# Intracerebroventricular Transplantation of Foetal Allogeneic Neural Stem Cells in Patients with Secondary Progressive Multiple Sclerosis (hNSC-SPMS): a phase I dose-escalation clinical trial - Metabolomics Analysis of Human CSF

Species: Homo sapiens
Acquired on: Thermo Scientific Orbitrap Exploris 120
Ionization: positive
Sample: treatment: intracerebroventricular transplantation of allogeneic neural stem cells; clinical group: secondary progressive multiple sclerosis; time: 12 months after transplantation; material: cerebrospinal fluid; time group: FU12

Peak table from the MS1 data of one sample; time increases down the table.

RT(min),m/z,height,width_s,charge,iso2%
2.98,540.4474,1.2e5,4,1,-
2.98,792.2277,9.9e4,3,1,42
2.98,357.0493,5.9e4,1,-,-
2.99,447.0995,2.3e5,2,1,26
2.99,545.4028,1.6e5,3,1,-
2.99,797.1831,1.3e5,3,1,42
2.99,498.9014,1.1e5,9,-,-
2.99,113.0711,5.3e5,1,-,-
2.99,124.0871,3.5e5,1,-,-
2.99,256.2635,1.1e5,2,-,-
2.99,725.1228,7.3e4,2,-,-
2.99,731.1306,6.2e4,3,-,-
2.99,110.5218,5.3e4,5,-,-
3.00,501.3765,2.8e5,4,1,-
3.00,798.5964,4.7e4,18,-,-
3.00,496.4211,1.6e5,4,1,-
3.00,170.0964,8.5e4,22,-,-
3.00,785.0850,8.2e4,7,-,-
3.00,357.3010,4.6e4,4,-,-
3.01,770.0622,9.6e4,7,-,-
3.01,216.9227,9.4e4,7,-,-
3.01,614.1434,8.4e4,2,-,-
3.01,457.3502,6.2e5,2,1,3
3.01,796.5826,2.2e5,8,-,-
3.01,452.3948,2.0e5,4,1,-
3.01,619.0987,1.8e5,2,1,-
3.01,772.0769,7.4e4,2,-,-
3.01,566.8888,6.0e4,6,-,-
3.01,829.0623,6.0e4,2,-,-
3.02,124.0870,7.8e5,1,-,-
3.02,113.0711,7.7e5,1,-,-
3.02,83.0605,5.3e5,2,-,-
3.02,87.0918,1.4e5,3,-,-
3.02,88.0758,8.0e4,13,-,-
3.02,125.0711,6.8e4,3,-,-
3.02,413.3239,7.4e5,2,1,-
3.02,408.3685,2.7e5,2,1,-
3.02,770.5679,1.5e5,7,1,-
3.02,391.3420,5.4e4,2,-,-
3.03,455.3345,9.1e4,1,-,-
3.03,369.2976,3.5e5,4,1,-
3.03,768.5908,1.8e5,23,-,-
3.03,364.3422,1.3e5,2,1,-
3.03,734.5706,8.5e4,11,-,-
3.03,797.6246,5.2e4,6,-,-
3.04,812.6159,2.6e5,14,1,-
3.04,762.1809,8.2e4,3,-,-
3.04,729.5914,7.8e4,21,-,-
3.04,836.6170,7.6e4,4,1,-
3.04,789.6193,7.0e4,14,-,-
3.04,731.6071,6.5e4,18,-,-
3.04,375.0635,5.1e4,1,-,-
3.04,523.0976,4.9e5,1,1,24
3.04,114.0735,4.5e5,2,1,-
3.04,657.1121,3.3e5,2,1,35
3.04,725.0994,1.7e5,2,1,37
3.04,613.1480,1.3e5,1,-,-
3.04,579.1060,1.3e5,4,-,-
3.04,732.5546,1.1e5,6,1,-
3.04,639.1010,1.1e5,1,1,-
3.04,845.1131,1.0e5,4,-,-
3.04,580.1060,9.3e4,1,-,-
3.04,475.0034,8.9e4,1,-,-
3.04,846.1142,8.9e4,4,-,-
3.04,618.1534,8.1e4,1,1,-
3.04,546.1138,7.4e4,1,-,-
3.04,744.5913,6.8e4,10,1,-
3.04,325.2715,5.7e4,2,-,-
3.04,655.1041,5.7e4,2,-,-
3.05,745.1545,2.6e5,3,1,49
3.05,711.1282,2.3e5,2,1,44
3.05,563.0745,7.0e4,1,-,-
3.05,770.6064,6.2e4,3,1,-
3.05,507.0662,5.6e4,1,-,-
3.05,799.1625,4.2e5,3,1,52
3.05,794.2070,3.4e5,3,1,44
3.05,706.1727,1.9e5,2,-,-
3.05,764.1598,1.6e5,2,1,76
3.05,840.1579,1.6e5,4,1,82
3.05,795.6088,1.3e5,16,-,-
3.05,573.1472,9.0e4,1,-,-
3.05,727.1437,8.7e4,3,1,56
3.05,568.1920,6.4e4,2,-,-
3.05,763.1815,5.4e4,4,-,-
3.05,653.1248,4.8e4,3,1,-
3.05,729.1231,4.6e4,2,-,-
3.06,783.1674,2.5e5,3,1,50
3.06,778.2119,1.3e5,3,1,58
3.06,769.1152,5.8e4,2,1,-
3.06,743.1750,7.0e4,3,1,47
3.06,113.0711,4.0e5,2,-,-
3.06,83.0605,3.0e5,2,-,-
3.06,87.0918,1.4e5,2,-,-
3.06,165.1135,5.1e4,4,-,-
3.07,103.9555,6.7e5,2,-,-
3.07,124.0871,3.7e5,2,-,-
3.07,130.1591,1.5e5,23,-,-
3.08,943.5475,4.9e4,10,-,-
3.08,619.0985,4.0e5,2,1,33
3.08,614.1431,3.0e5,2,1,30
3.08,695.0966,7.9e4,2,1,34
3.08,829.0627,5.4e4,9,-,-
3.09,690.1414,5.0e4,3,1,45
3.09,784.0776,1.5e5,11,-,-
3.09,771.5742,1.0e5,10,-,-
3.10,387.1326,2.7e5,2,1,14
3.10,369.1219,9.4e4,2,-,-
3.11,797.0847,1.2e5,11,-,-
3.11,522.2046,7.0e4,1,-,-
3.11,845.1134,3.7e5,2,1,58
3.11,840.1580,3.3e5,1,1,54
3.11,783.0692,2.0e5,11,-,-
3.11,503.1225,1.6e5,1,-,-
3.11,413.3239,1.6e5,2,-,-
3.11,237.0801,1.4e5,1,-,-
3.11,498.1664,1.1e5,1,-,-
3.11,771.0703,1.1e5,10,-,-
3.11,597.1169,1.1e5,2,1,-
3.11,515.1026,9.1e4,1,-,-
3.11,449.1141,6.7e4,2,-,-
3.11,901.5746,5.6e4,17,1,-
3.11,109.0226,4.8e4,4,-,-
3.11,429.0888,2.9e5,2,1,22
3.11,227.9548,8.5e4,11,-,-
3.12,83.0605,6.6e5,1,-,-
3.12,80.0495,5.5e5,22,-,-
3.12,113.0711,4.3e5,1,-,-
3.12,124.0871,4.0e5,1,-,-
3.12,447.0998,3.3e5,2,1,22
3.12,87.0917,2.0e5,2,-,-
3.12,469.0813,7.8e4,2,-,-
3.12,455.3345,5.8e5,2,1,-
3.12,88.1122,6.3e4,8,-,-
3.13,103.9555,6.4e5,4,-,-
3.13,552.1971,2.0e5,2,1,-
3.13,821.0846,9.9e4,10,-,-
3.13,810.0921,6.4e4,5,-,-
3.13,100.1123,6.3e4,22,-,-
3.13,799.5763,5.0e4,2,-,-
3.13,557.1527,5.7e4,2,1,-
3.14,781.1883,1.2e5,4,1,51
3.14,154.9902,1.1e5,19,-,-
3.14,859.1653,1.1e5,2,-,-
3.14,860.1661,1.0e5,2,1,47
3.14,829.5670,4.7e4,11,-,-
3.14,776.2329,1.4e5,3,1,45
3.14,854.2100,7.7e4,2,-,-
3.14,213.1417,6.4e4,15,-,-
3.14,675.4240,4.7e4,2,-,-
3.15,709.1486,1.7e5,2,1,50
3.15,800.1630,6.4e4,3,-,-
3.16,521.2035,3.8e5,2,1,21
3.16,105.9537,3.1e5,2,-,-
3.16,83.0605,9.0e4,2,-,-
3.16,158.9641,5.5e5,14,-,-
3.16,498.9015,1.4e5,11,-,-
3.16,581.4392,5.8e4,2,1,-
3.16,552.6358,4.6e4,22,-,-
3.17,614.1431,3.9e5,2,-,-
3.17,913.1980,1.4e5,3,-,-
3.17,597.1167,1.2e5,1,1,25
3.17,616.1397,1.2e5,2,-,-
3.17,184.9855,7.1e4,11,-,-
3.17,919.1522,5.0e4,3,-,-
3.18,820.0770,7.5e4,11,-,-
3.18,571.1681,1.7e5,1,1,22
3.18,912.1977,1.7e5,3,-,-
3.18,182.9851,1.3e5,22,-,-
3.18,915.1963,6.9e4,3,-,-
3.19,627.1192,4.7e4,3,1,-
3.19,103.9555,5.6e5,2,-,-
3.20,764.1603,7.0e4,2,-,-
3.20,765.1603,6.1e4,1,1,-
3.20,124.0871,3.5e5,1,-,-
3.20,83.0605,3.0e5,2,-,-
3.20,87.0918,1.3e5,1,-,-
3.21,110.0202,6.2e5,22,-,-
3.21,597.1168,6.6e4,5,1,39
3.22,294.9390,2.1e5,12,-,-
3.22,840.1581,5.3e4,2,1,72
3.22,270.9778,7.7e4,11,-,-
3.23,105.9537,2.4e5,2,-,-
3.23,566.8890,6.8e4,6,-,-
3.23,845.1131,5.0e4,2,-,-
3.23,593.1580,2.4e5,3,1,32
3.23,671.2394,1.4e5,4,1,-
3.23,859.1642,1.0e5,4,1,62
3.23,521.2035,9.5e4,2,-,-
3.23,800.1629,6.2e4,4,1,44
3.24,709.1483,5.6e4,2,1,-
3.24,140.0683,1.6e5,2,-,-
3.24,935.1637,5.3e4,2,1,45
3.24,124.0870,3.6e5,1,-,-
3.24,113.0711,3.5e5,1,-,-
3.24,83.0604,1.8e5,1,-,-
3.24,797.3797,8.9e4,2,1,-
3.24,917.1533,7.9e4,4,1,-
3.24,931.2048,5.1e4,4,1,77
3.24,522.1368,4.6e4,1,-,-
3.25,630.1746,5.3e5,2,1,39
3.25,635.1302,4.4e5,1,1,33
3.25,703.1175,1.6e5,2,1,35
3.25,248.1476,8.1e4,2,-,-
3.25,639.1010,7.3e4,2,-,-
3.25,579.1060,6.3e4,5,-,-
3.25,110.5219,5.5e4,4,-,-
3.25,479.3711,5.1e4,2,-,-
3.25,669.2415,4.3e5,3,1,-
3.25,664.2861,3.1e5,3,1,29
3.25,783.1672,2.2e5,3,1,53
3.25,763.0841,1.9e5,2,1,40
3.25,655.1043,9.1e4,2,1,-
3.25,778.2119,8.1e4,2,1,47
3.25,657.1132,7.1e4,2,1,38
3.25,717.0784,5.2e4,1,-,-
3.25,640.1015,5.0e4,1,-,-
3.26,103.9556,4.0e5,1,-,-
3.26,114.0735,2.2e5,3,-,-
3.27,709.1676,1.3e5,4,1,19
3.27,651.1449,4.7e4,2,-,-
3.27,702.2141,7.4e5,3,1,48
3.27,912.1977,2.4e5,2,1,68
3.27,105.9537,1.9e5,3,-,-
3.27,618.1199,1.2e5,2,-,-
3.27,775.1567,1.1e5,2,-,-
3.27,776.1574,9.5e4,2,1,34
3.27,852.2303,6.3e4,2,-,-
3.28,89.5068,1.9e5,15,-,-
3.28,840.1582,6.8e4,1,-,-
3.28,845.1129,6.3e4,1,-,-
3.28,858.1851,5.6e4,3,-,-
3.30,654.2101,7.4e5,2,-,-
3.30,167.0554,6.7e5,2,-,-
3.30,655.2121,5.2e5,2,1,-
3.30,404.2358,3.5e5,3,-,-
3.30,521.1366,3.5e5,3,-,-
3.30,658.1311,3.4e5,3,-,-
3.30,430.0884,2.3e5,2,-,-
3.30,668.1775,2.1e5,4,-,-
3.30,651.1228,4.9e5,2,1,-
3.30,617.1196,4.3e5,4,-,-
3.30,615.1637,3.3e5,2,-,-
3.30,754.5359,1.9e5,1,-,-
3.30,158.4126,1.5e5,2,-,-
3.31,595.1378,5.5e5,5,1,25
3.31,619.1270,3.1e5,2,-,-
3.31,790.5723,2.1e5,3,-,-
3.31,298.0818,5.8e5,1,-,-
3.31,207.0323,5.3e5,2,-,-
3.31,375.0950,4.7e5,2,-,-
3.31,281.0520,4.7e5,2,-,-
3.31,373.0812,4.7e5,2,-,-
3.31,618.1275,4.5e5,2,-,-
3.31,149.0448,4.3e5,2,-,-
3.31,225.0428,4.0e5,1,-,-
3.31,190.0714,3.8e5,2,-,-
3.31,299.0794,3.7e5,2,-,-
3.31,449.1140,3.3e5,2,-,-
3.31,322.0776,3.1e5,2,-,-
3.31,242.0737,2.8e5,2,-,-
3.31,249.0585,2.7e5,2,-,-
3.31,73.0466,2.6e5,2,-,-
3.31,243.0710,2.1e5,3,-,-
3.31,147.0643,1.4e5,2,-,-
3.31,227.9549,1.1e5,3,-,-
3.32,620.0991,7.1e5,2,1,-
3.32,359.0286,3.1e5,1,-,-
3.32,769.1251,2.9e5,3,1,-
3.32,102.1279,2.7e5,3,-,-
3.32,382.0446,2.1e5,2,-,-
3.32,281.0468,2.1e5,2,-,-
3.32,118.0864,2.1e5,2,-,-
3.33,69.0447,1.4e5,4,-,-
3.33,130.1591,1.1e5,2,-,-
3.33,820.5825,1.0e5,2,-,-
3.33,88.0758,9.0e4,1,-,-
3.33,158.0964,7.0e4,2,-,-
3.33,537.1498,1.7e5,2,1,-
3.33,67.0416,6.6e4,3,-,-
3.33,100.1122,5.8e4,1,-,-
3.34,554.1763,7.4e5,3,-,-
3.34,110.0202,5.1e5,2,-,-
3.34,80.0495,4.7e5,3,-,-
3.34,123.9645,4.0e5,2,-,-
3.34,708.1703,2.3e5,2,-,-
3.34,691.1377,1.6e5,3,-,-
3.34,688.1810,1.0e5,2,-,-
3.34,770.5683,6.8e4,1,-,-
3.34,918.5407,5.8e4,1,-,-
3.34,688.1616,5.8e4,1,-,-
3.34,780.1912,6.6e5,1,-,-
3.34,781.1912,5.6e5,1,1,34
3.34,556.1726,2.2e5,3,-,-
3.34,745.1544,2.1e5,2,1,35
3.34,686.1830,2.1e5,2,-,-
3.34,702.2142,1.9e5,2,-,-
3.34,693.1175,1.4e5,2,1,37
3.34,105.9537,1.3e5,3,-,-
3.34,411.0938,8.3e4,19,-,-
3.34,171.1491,8.0e4,1,-,-
3.34,563.1260,7.4e4,2,-,-
3.34,488.1097,5.7e4,5,-,-
3.34,719.2059,5.5e4,1,-,-
3.34,883.5388,5.4e4,1,-,-
3.34,897.0491,4.8e4,1,-,-
3.35,818.6037,5.4e4,5,-,-
3.35,932.2039,5.1e4,3,-,-
3.35,836.6130,5.1e4,2,-,-
3.35,767.5774,4.8e4,18,-,-
3.35,788.5575,4.7e4,5,-,-
3.35,124.0870,4.6e5,1,-,-
3.35,113.0711,4.2e5,1,-,-
3.35,83.0605,2.6e5,1,-,-
3.35,140.0683,1.7e5,4,-,-
3.35,85.0761,1.4e5,1,-,-
3.35,87.0918,6.3e4,2,-,-
3.36,565.4296,5.1e4,2,2,-
3.36,764.5569,4.7e4,4,-,-
3.37,381.2976,7.7e5,2,1,-
3.37,341.3051,5.5e5,2,1,-
3.37,739.6065,1.4e5,1,1,-
3.37,386.2751,1.1e5,2,2,-
3.37,449.2851,5.2e4,2,-,-
3.37,267.2683,4.7e4,2,-,-
3.37,248.1476,1.3e5,3,-,-
3.38,931.2032,4.7e4,3,-,-
3.38,845.1133,2.6e5,1,1,55
3.39,817.1938,3.8e5,4,1,51
3.39,619.0987,3.2e5,2,1,31
3.39,614.1432,2.6e5,1,1,31
3.39,486.1126,2.3e5,20,-,-
3.39,626.2159,1.7e5,3,-,-
3.39,805.1495,6.4e4,1,-,-
3.39,806.2439,5.5e4,1,1,-
3.39,560.1318,6.7e5,20,-,-
3.39,561.1281,4.1e5,21,-,-
3.39,840.1574,1.1e5,1,1,72
3.39,880.2641,7.4e4,2,1,68
3.39,557.1733,6.7e4,14,1,-
3.39,631.1721,6.0e4,4,-,-
3.39,878.2465,5.8e4,3,-,-
3.39,685.1874,5.0e4,4,-,-
3.40,145.9855,7.4e5,16,-,-
3.40,105.9537,1.9e5,9,-,-
3.40,789.6191,4.9e4,8,-,-
3.40,121.9663,8.1e5,17,-,-
3.40,729.5911,5.8e4,17,1,-
3.41,103.9555,4.0e5,2,-,-
3.41,702.2140,3.1e5,3,1,47
3.41,627.2162,8.8e4,3,-,-
3.41,707.1695,4.0e5,4,1,43
3.41,126.1027,1.1e5,2,-,-
3.42,85.0761,4.6e5,2,-,-
3.42,124.0871,4.2e5,1,-,-
3.42,113.0711,3.8e5,1,-,-
3.42,83.0605,2.7e5,3,-,-
3.42,87.0918,1.3e5,2,-,-
3.42,480.1574,9.7e4,21,-,-
3.42,101.0711,6.9e4,2,-,-
3.42,112.0871,6.3e4,2,-,-
3.42,113.9638,5.5e4,18,-,-
3.42,675.4235,3.6e5,4,1,11
3.42,670.4683,2.5e5,3,1,12
3.42,128.1184,1.1e5,2,-,-
3.42,559.0956,8.9e4,2,1,-
3.42,554.1402,5.3e4,2,-,-
3.42,521.1186,6.3e4,2,-,-
3.43,313.2738,1.5e5,2,-,-
3.43,163.0978,1.2e5,2,-,-
3.43,329.1595,9.7e4,16,-,-
3.43,166.0975,7.8e4,2,-,-
3.43,465.1271,7.3e4,12,-,-
3.43,179.0927,6.1e4,3,-,-
3.43,125.0711,6.0e4,3,-,-
3.43,165.1135,5.6e4,3,-,-
3.43,332.2877,5.1e4,4,-,-
3.44,835.1239,1.4e5,3,1,55
3.44,727.1437,8.7e4,4,1,-
3.45,769.1345,6.4e4,2,-,-
3.45,100.0759,6.1e4,17,-,-
3.45,912.1978,7.7e5,3,1,69
3.45,917.1533,4.9e5,3,1,71
3.45,877.1607,8.7e4,3,1,70
3.45,110.5219,6.3e4,4,-,-
3.45,859.1298,5.7e4,3,1,57
3.46,693.1175,1.3e5,3,1,43
3.46,688.1621,9.0e4,3,1,44
3.46,854.1742,6.6e4,3,1,70
3.47,776.2327,7.1e4,8,-,-
3.47,785.0854,5.8e4,16,-,-
3.47,103.9555,3.7e5,3,-,-
3.48,782.2091,1.2e5,2,-,-
3.48,777.2333,4.8e4,7,-,-
3.48,797.5890,7.1e4,15,1,-
3.50,743.2604,2.5e5,4,1,42
3.50,945.1999,7.0e4,9,-,-
3.50,950.2862,6.8e4,6,1,-
3.50,110.5218,5.2e4,2,-,-
3.51,738.3050,1.8e5,4,-,-
3.51,935.2213,1.0e5,8,-,-
